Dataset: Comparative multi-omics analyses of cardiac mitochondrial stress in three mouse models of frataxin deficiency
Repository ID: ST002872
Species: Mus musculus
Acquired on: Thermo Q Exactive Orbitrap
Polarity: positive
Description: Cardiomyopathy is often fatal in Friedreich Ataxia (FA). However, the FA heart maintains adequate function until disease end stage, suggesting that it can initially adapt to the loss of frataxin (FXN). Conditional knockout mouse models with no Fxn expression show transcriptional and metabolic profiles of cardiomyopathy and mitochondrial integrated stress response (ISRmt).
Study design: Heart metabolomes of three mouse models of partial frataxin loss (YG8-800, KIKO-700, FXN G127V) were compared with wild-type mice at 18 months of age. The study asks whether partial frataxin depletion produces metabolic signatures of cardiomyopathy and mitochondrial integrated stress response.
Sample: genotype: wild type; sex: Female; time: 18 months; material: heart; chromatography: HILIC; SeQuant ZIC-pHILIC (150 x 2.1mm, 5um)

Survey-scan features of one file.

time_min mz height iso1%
3.35 81.045 2.2e6 -
3.35 338.051 8.9e5 16
3.38 260.186 3.7e6 -
3.42 123.055 3.6e7 7
3.46 261.189 4.9e5 9
3.48 171.149 1.9e6 -
3.55 146.081 1.6e7 -
3.55 153.066 8.6e5 -
3.61 158.081 5.4e5 8
3.66 147.085 1.1e6 9
3.68 146.081 1.7e7 0
3.70 153.066 1.1e6 8
4.00 81.045 1.9e6 -
4.22 171.149 1.8e6 -
4.29 114.066 4.3e6 -
4.29 81.045 2.1e6 -
4.36 132.077 2.9e6 5
4.36 158.081 7.2e5 -
4.42 171.149 1.8e6 -
4.42 176.092 1.5e6 -
4.44 83.060 4.4e6 -
4.51 171.149 1.7e6 -
4.51 114.091 1.0e6 -
4.51 132.066 5.7e5 6
4.62 302.196 5.0e5 -
4.64 246.170 3.9e6 13
4.64 247.167 1.7e6 12
4.77 114.066 3.7e6 -
4.77 118.086 8.9e5 -
4.79 134.081 2.5e7 0
4.79 116.071 1.4e6 5
4.79 135.084 1.3e6 14
4.81 130.159 2.0e6 8
4.90 341.174 4.8e5 16
4.94 244.154 1.8e6 14
5.00 171.149 1.8e6 -
5.00 114.091 1.1e6 -
5.00 257.099 8.1e5 11
5.03 240.102 3.2e6 16
5.05 230.082 2.7e6 9
5.05 126.022 1.5e6 2
5.05 415.193 1.3e6 20
5.05 165.051 7.3e5 -
5.07 208.100 4.2e7 8
5.07 81.045 2.2e6 -
5.07 225.127 9.5e5 9
5.07 437.175 5.0e5 19
5.09 132.102 5.0e5 8
5.13 150.112 5.3e6 7
5.17 475.197 1.0e6 22
5.23 114.091 1.1e6 -
5.27 232.154 6.0e7 12
5.29 118.086 1.1e6 -
5.29 160.133 9.6e5 13
5.31 83.060 8.1e6 -
5.31 82.053 5.3e5 -
5.37 160.133 1.0e6 12
5.37 95.060 7.0e5 -
5.39 269.101 2.7e6 -
5.39 118.086 1.5e6 -
5.39 105.042 6.5e5 -
5.39 130.159 5.9e5 -
5.41 268.104 2.5e8 11
5.41 290.086 1.8e6 -
5.41 186.074 1.2e6 7
5.41 164.092 6.9e5 9
5.41 350.094 6.6e5 25
5.43 234.077 9.2e5 11
5.45 268.092 1.2e6 -
5.45 279.155 5.2e5 11
5.55 136.062 2.7e7 6
5.55 83.060 7.6e6 -
5.55 118.086 1.8e6 6
5.55 180.138 7.4e5 12
5.55 137.059 5.1e5 -
5.60 276.180 5.2e6 14
5.60 274.089 1.2e6 12
5.64 236.165 7.0e5 18
5.76 172.119 9.6e5 6
5.79 227.125 2.5e6 8
5.79 136.048 1.1e6 4
5.81 114.066 2.2e7 5
5.87 210.134 2.7e6 9
5.89 175.144 6.5e5 9
5.92 230.139 1.4e6 12
6.00 102.128 1.0e6 -
6.04 218.139 5.4e7 11
6.04 146.118 1.3e7 0
6.06 158.118 4.7e6 8
6.06 147.121 9.6e5 3
6.08 216.171 4.9e5 13
6.11 171.149 1.8e6 -
6.13 241.154 7.5e6 14
6.13 83.060 6.5e6 -
6.17 114.091 1.1e6 -
6.21 118.086 6.4e5 -
6.23 229.167 1.2e6 7
6.23 229.164 1.0e6 8
6.25 251.136 2.1e6 12
6.25 457.302 1.8e6 29
6.25 230.152 1.1e6 -
6.27 229.155 1.5e8 12
6.29 138.049 1.3e6 3
6.31 83.060 6.4e6 -
6.33 276.180 1.6e6 15
6.36 175.002 7.6e5 -
6.38 137.046 2.7e7 6
6.38 295.066 1.5e6 10
6.40 200.054 1.7e6 7
6.42 159.028 6.7e6 6
6.53 241.061 8.8e5 7
6.55 102.128 9.6e5 -
6.55 130.159 7.4e5 -
6.57 171.149 1.9e6 -
6.57 174.160 1.8e6 8
6.57 200.034 1.3e6 -
6.57 88.112 8.3e5 -
6.59 144.102 1.2e7 -
6.63 114.066 3.8e6 -
6.63 95.060 6.4e5 -
6.63 105.042 5.0e5 5
6.65 144.102 1.6e7 0
6.65 202.155 1.7e6 8
6.68 145.105 1.2e6 3
6.74 162.076 9.6e5 8
6.76 262.165 5.7e6 12
6.76 114.091 1.1e6 -
6.76 118.086 9.2e5 -
6.76 194.102 6.9e5 6
6.78 219.170 9.9e5 11
6.80 166.086 2.0e7 10
6.80 120.081 5.9e6 8
6.80 76.076 2.9e6 4
6.80 215.139 8.8e5 -
6.84 151.144 6.9e6 6
6.89 123.055 2.4e6 -
6.91 205.121 1.2e6 -
6.93 85.028 5.6e5 -
6.95 85.028 7.4e5 -
6.97 204.107 5.6e5 -
6.99 85.028 9.0e5 -
6.99 145.050 8.5e5 -
7.01 204.123 4.6e8 10
7.01 123.055 2.4e6 -
7.01 114.091 1.3e6 -
7.03 132.102 2.2e7 6
7.03 407.239 1.3e7 17
7.03 226.105 4.8e6 10
7.03 86.096 2.0e6 6
7.03 102.128 9.7e5 -
7.03 173.128 6.0e5 13
7.05 83.060 6.2e6 -
7.05 205.121 1.5e6 -
7.05 432.270 7.7e5 -
7.05 85.028 7.7e5 -
7.09 204.131 2.7e6 11
7.09 165.051 2.3e6 -
7.11 204.115 2.4e6 -
7.11 321.202 2.0e6 16
7.16 186.113 6.2e5 -
7.18 81.045 1.6e6 -
7.20 114.091 1.2e6 -
7.20 257.147 6.0e5 -
7.20 118.091 5.5e5 16
7.22 140.068 2.1e6 5
7.24 118.086 6.8e7 6
7.24 291.070 8.5e6 11
7.24 559.151 3.1e6 22
7.24 537.169 2.5e6 23
7.24 138.043 5.6e5 8
7.26 137.046 3.9e7 6
7.26 269.088 1.6e7 12
7.26 220.118 9.6e6 9
7.26 176.139 4.8e6 9
7.26 242.100 2.1e6 11
7.26 332.096 1.6e6 -
7.26 178.072 5.2e5 11
7.28 114.066 3.9e6 -
7.28 218.139 1.7e6 12
7.28 196.133 7.6e5 15
7.32 83.060 5.2e6 -
7.32 307.044 1.0e6 15
7.36 83.060 5.8e6 -
7.38 248.149 6.6e7 12
7.42 138.055 1.2e6 -
7.49 176.128 1.0e7 8
7.51 83.060 4.9e6 -
7.51 114.066 3.6e6 -
7.64 83.060 4.3e6 -
7.66 165.051 2.7e6 -
7.66 166.086 2.3e6 10
7.68 138.055 5.2e6 7
7.74 194.103 1.2e6 7
7.74 292.175 6.5e5 12
7.76 176.092 4.9e5 8
7.78 205.097 4.1e6 12
7.78 244.093 3.4e6 9
7.78 188.071 2.6e6 12
7.78 112.051 2.1e6 5
7.78 487.179 6.3e5 23
7.80 266.075 1.7e6 10
7.82 150.058 1.2e7 6
7.82 133.032 1.3e6 4
7.82 180.033 8.6e5 8
7.85 246.095 5.9e5 11
8.01 196.097 1.4e6 11
8.07 104.071 1.4e6 5
8.07 74.096 9.0e5 6
8.10 120.102 5.3e5 5
8.16 130.086 2.7e6 7
8.18 166.108 7.0e5 6
8.28 184.064 6.7e5 5
8.30 176.128 8.0e5 10
8.32 102.128 1.2e6 -
8.34 118.086 1.4e7 5
8.34 88.112 1.1e6 -
8.34 72.081 7.3e5 5
8.34 146.165 7.3e5 8
8.36 241.155 6.1e6 13
8.36 124.087 6.3e5 8
8.38 104.107 3.6e6 11
8.38 170.092 3.4e6 9
8.40 116.071 2.6e7 0
8.40 160.097 2.0e6 7
8.42 306.081 1.5e6 10
8.42 117.074 1.4e6 8
8.42 255.065 5.8e5 11
8.44 104.107 3.3e7 1
8.44 284.099 1.6e6 10
8.44 168.102 5.5e5 10
8.46 152.057 1.2e6 6
8.50 165.051 3.3e6 -
8.52 105.110 2.8e6 2
8.57 229.146 4.9e5 -
8.59 83.060 4.5e6 -
8.59 102.128 1.2e6 -
8.59 114.091 1.0e6 -
8.61 229.155 1.1e8 12
8.61 222.055 5.4e6 -
8.61 251.137 9.1e5 13
8.63 241.050 1.8e6 9
8.63 140.002 8.5e5 5
8.63 230.152 7.3e5 -
8.63 225.072 5.0e5 11
8.67 165.051 3.5e6 12
8.67 206.078 2.0e6 5
8.67 222.005 9.2e5 8
8.67 225.030 5.5e5 8
8.69 181.028 9.3e6 6
8.71 200.023 8.2e5 -
8.71 332.254 4.9e5 22
8.73 167.049 5.3e5 -
8.75 105.110 9.8e5 -
8.77 160.126 8.9e5 -
8.79 162.105 1.6e6 -
8.79 162.102 6.8e5 -
8.83 184.094 2.7e6 9
8.83 160.127 1.3e6 -
8.83 163.110 1.1e6 -
8.83 301.107 6.1e5 -
8.85 162.112 3.0e8 8
8.85 104.107 5.3e7 0
8.85 319.259 8.0e5 25
8.85 182.115 5.3e5 -
8.87 160.133 1.9e8 8
8.87 83.060 5.8e6 -
8.87 321.238 4.3e6 17
8.87 161.130 6.7e5 -
8.89 265.212 8.1e6 12
8.89 323.218 3.2e6 15
8.89 263.233 9.1e5 14
8.91 162.119 2.7e6 -
8.91 118.086 8.9e5 -
8.91 164.119 5.2e5 -
8.91 162.124 5.0e5 -
8.93 162.118 2.2e6 -
8.93 243.183 6.0e5 -
8.95 104.107 1.1e8 0
8.95 105.110 6.1e6 2
8.95 162.122 9.9e5 -
8.97 124.085 3.3e6 -
8.97 122.073 1.1e6 -
8.97 124.076 6.2e5 -
8.99 146.118 1.1e7 8
8.99 160.138 1.6e6 -
8.99 160.142 7.1e5 -
9.01 114.091 1.4e6 -
9.01 122.091 5.6e5 -
9.03 182.081 2.5e6 -
9.03 341.123 2.3e6 14
9.03 171.149 2.0e6 -
9.03 122.090 8.1e5 -
9.03 325.146 6.5e5 -
9.03 317.079 5.1e5 -
9.05 83.060 4.6e6 -
9.05 102.128 1.7e6 -
9.05 302.052 5.3e5 -
9.07 122.081 7.9e8 0
9.10 123.084 3.7e7 15
9.10 104.071 2.0e7 4
9.12 261.076 3.6e6 9
9.12 220.049 2.3e6 9
9.12 88.112 1.2e6 -
9.12 250.145 6.9e5 13
9.14 123.078 3.1e6 -
9.14 251.141 2.6e6 -
9.14 333.169 2.3e6 12
9.14 204.072 2.3e6 11
9.14 265.124 1.2e6 18
9.14 226.054 6.8e5 -
9.14 242.031 6.4e5 -
9.14 105.042 5.3e5 -
9.14 205.155 5.1e5 -
9.16 357.213 6.9e6 18
9.16 83.060 4.3e6 -
9.16 118.086 2.4e6 8
9.16 281.102 7.7e5 -
9.16 273.123 5.3e5 -
9.16 144.063 5.2e5 -
9.18 212.095 7.8e6 8
9.18 114.066 4.4e6 -
9.18 126.103 1.5e6 -
9.18 204.123 6.4e5 -
9.20 122.078 4.2e6 -
9.20 148.078 7.9e5 -
9.20 132.102 7.3e5 -
9.22 170.092 4.9e6 10
9.22 165.051 2.7e6 -
9.22 171.149 2.2e6 -
9.22 215.223 5.7e5 17
9.22 195.032 5.5e5 5
9.24 118.086 2.5e6 -
9.24 146.165 1.1e6 -
9.24 86.096 7.5e5 -
9.24 158.165 6.9e5 -
9.24 139.018 5.3e5 -
9.26 114.066 4.0e6 -
9.26 83.060 3.7e6 -
9.26 175.108 1.1e6 8
9.26 247.167 5.3e5 16
9.30 102.128 1.4e6 -
9.32 126.103 3.9e6 7
9.34 104.107 1.7e6 -
9.36 194.102 1.2e6 7
9.36 255.155 6.3e5 10
9.38 176.128 6.3e6 8
9.43 284.134 1.1e6 11
9.60 106.086 1.6e6 5
9.60 81.045 1.2e6 -
9.60 252.144 1.0e6 11
9.60 132.102 7.3e5 7
9.62 276.144 6.3e5 15
9.64 262.129 8.2e6 12
9.64 197.059 1.3e6 6
9.64 166.054 7.5e5 5
9.68 786.165 1.1e6 35
9.70 210.097 7.1e5 7
9.72 276.192 5.2e5 10
9.76 88.112 1.1e6 -
9.76 350.102 9.9e5 14
9.78 133.074 3.3e6 -
9.78 280.092 1.9e6 9
9.80 132.067 1.2e6 -
9.85 258.110 4.3e7 8
9.85 83.060 4.6e6 -
9.87 133.074 7.2e6 -
9.87 520.250 5.8e5 25
9.87 651.319 5.6e5 40
9.89 389.180 5.2e6 12
9.89 132.071 4.9e6 -
9.89 83.060 4.2e6 -
9.91 123.055 2.3e6 -
9.91 416.198 5.6e5 -
9.93 132.085 2.0e6 -
9.95 525.286 1.2e7 20
9.95 154.059 3.6e6 -
9.95 115.070 1.7e6 -
9.95 656.355 1.6e6 28
9.95 394.216 1.3e6 14
9.95 787.425 1.2e6 -
9.95 253.061 6.0e5 -
9.95 271.071 5.5e5 -
9.95 72.055 5.0e5 -
9.97 132.077 9.4e8 0
9.97 263.146 1.3e8 9
9.97 133.074 1.0e7 5
9.97 83.060 4.8e6 -
9.97 136.062 2.9e6 -
9.97 264.143 2.4e6 -
9.97 102.128 1.4e6 -
9.99 133.080 4.0e7 9
9.99 115.050 5.7e5 -
10.01 132.082 7.7e6 -
10.01 132.084 2.5e6 -
10.01 132.069 1.7e6 -
10.01 852.960 5.5e5 67
10.01 918.495 5.3e5 39
10.03 132.072 6.4e6 -
10.03 88.112 1.1e6 -
10.07 114.066 8.0e7 4
